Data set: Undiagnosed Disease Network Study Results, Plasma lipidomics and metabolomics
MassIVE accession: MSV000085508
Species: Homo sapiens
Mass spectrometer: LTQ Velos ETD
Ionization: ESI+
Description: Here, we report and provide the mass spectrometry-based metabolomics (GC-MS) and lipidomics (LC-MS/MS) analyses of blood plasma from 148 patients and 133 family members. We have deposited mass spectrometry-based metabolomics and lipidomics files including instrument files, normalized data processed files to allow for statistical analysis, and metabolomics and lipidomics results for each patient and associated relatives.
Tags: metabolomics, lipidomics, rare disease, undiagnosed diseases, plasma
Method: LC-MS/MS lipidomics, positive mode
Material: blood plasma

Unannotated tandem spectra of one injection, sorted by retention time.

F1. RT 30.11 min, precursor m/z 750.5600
[102.127, 421]
[146.982, 313]
[239.128, 353]
[255.233, 534]
[261.287, 296]
[269.246, 334]
[283.263, 633]
[368.370, 303]
[374.141, 325]
[486.305, 336]
[626.591, 474]
[649.818, 303]
[689.538, 411]
[732.762, 999]

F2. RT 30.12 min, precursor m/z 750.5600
[508.387, 127]
[562.463, 135]
[620.466, 182]
[625.749, 134]
[626.720, 259]
[665.416, 268]
[689.601, 191]
[690.539, 575]
[692.533, 306]
[714.325, 147]
[715.081, 208]
[731.833, 305]
[732.718, 999]
[733.648, 308]

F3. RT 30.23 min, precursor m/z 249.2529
[118.138, 297]
[132.084, 999]
[231.200, 103]

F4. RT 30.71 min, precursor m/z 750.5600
[110.063, 382]
[195.098, 366]
[227.268, 334]
[269.248, 574]
[275.854, 368]
[283.263, 999]
[311.297, 334]
[337.184, 350]
[423.784, 356]
[443.386, 382]
[626.581, 692]
[628.541, 363]
[690.496, 353]
[732.758, 698]

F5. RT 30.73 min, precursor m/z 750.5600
[620.336, 203]
[626.787, 179]
[662.534, 155]
[665.367, 436]
[689.725, 344]
[690.544, 528]
[692.442, 166]
[704.782, 163]
[706.078, 140]
[707.504, 135]
[714.594, 145]
[731.895, 571]
[732.782, 999]
[733.496, 208]

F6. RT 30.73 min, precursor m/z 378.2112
[96.948, 534]
[97.065, 999]
[99.043, 999]
[113.060, 587]
[116.142, 477]
[121.039, 535]
[123.080, 978]
[131.074, 499]
[169.087, 503]
[243.022, 467]
[290.166, 491]
[319.130, 579]
[360.186, 749]
[360.257, 684]

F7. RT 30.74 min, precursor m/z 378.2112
[97.045, 136]
[99.138, 162]
[115.060, 109]
[248.135, 170]
[289.333, 95]
[290.261, 96]
[318.203, 222]
[319.237, 258]
[320.101, 103]
[336.329, 117]
[343.307, 120]
[354.865, 93]
[360.318, 999]
[361.253, 450]

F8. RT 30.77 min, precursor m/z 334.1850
[97.109, 241]
[101.048, 169]
[115.110, 117]
[149.048, 145]
[169.091, 151]
[203.233, 137]
[215.190, 637]
[274.191, 208]
[276.142, 235]
[290.217, 161]
[298.217, 155]
[299.186, 120]
[316.227, 999]
[317.219, 700]

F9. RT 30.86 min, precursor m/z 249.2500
[118.109, 296]
[132.115, 999]
[231.107, 112]

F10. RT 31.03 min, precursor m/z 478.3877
[373.091, 114]
[392.978, 169]
[415.355, 141]
[417.342, 188]
[418.210, 360]
[419.158, 287]
[420.187, 216]
[421.173, 273]
[434.350, 120]
[442.258, 153]
[443.280, 193]
[459.433, 229]
[460.357, 901]
[461.266, 999]

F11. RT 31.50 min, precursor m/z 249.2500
[118.111, 280]
[132.102, 999]
[231.150, 102]

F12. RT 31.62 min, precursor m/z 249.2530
[118.119, 290]
[132.129, 999]
[231.141, 109]
